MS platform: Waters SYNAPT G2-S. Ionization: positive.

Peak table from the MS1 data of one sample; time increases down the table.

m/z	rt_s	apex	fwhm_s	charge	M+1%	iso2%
357.841	18	5.4e2	22	-	-	-
369.832	18	1.2e2	14	-	-	-
191.940	25	5.7e2	22	-	-	-
125.071	41	1.2e3	41	-	-	-
314.084	45	1.1e3	15	-	-	-
127.050	45	1.0e3	15	-	-	-
347.059	45	9.6e2	12	-	-	-
158.912	49	1.4e3	15	-	-	-
155.081	49	1.3e3	12	-	-	-
252.972	49	1.3e3	28	-	-	-
155.045	49	1.3e3	12	-	-	-
195.077	49	1.2e3	15	-	-	-
186.076	49	7.9e2	17	-	-	-
126.091	49	6.5e2	20	-	-	-
345.962	53	1.3e3	20	-	-	-
217.155	53	1.3e3	29	-	-	-
328.948	53	1.2e3	15	-	-	-
223.964	53	1.1e3	20	-	-	-
193.930	53	1.1e3	36	-	-	-
226.069	53	9.5e2	20	-	-	-
335.061	53	7.2e2	20	-	-	-
173.056	56	1.2e3	25	-	-	-
420.969	56	1.1e3	15	-	-	-
117.002	56	1.0e3	20	-	-	-
230.980	56	1.0e3	12	-	-	-
126.007	56	8.8e2	25	-	-	-
173.961	56	4.3e2	31	-	-	-
197.005	61	1.1e3	20	-	-	-
184.108	61	1.1e3	32	-	-	-
131.054	61	6.5e2	28	-	-	-
145.966	61	5.1e2	33	-	-	-
271.044	65	1.3e3	21	-	-	-
229.962	65	6.1e2	25	-	-	-
147.077	65	6.1e2	23	-	-	-
242.983	65	6.1e2	40	-	-	-
140.963	65	2.8e2	23	-	-	-
141.959	69	1.0e3	35	-	-	-
349.139	69	8.5e2	16	-	-	-
213.124	69	8.5e2	35	-	-	-
236.017	69	7.8e2	16	-	-	-
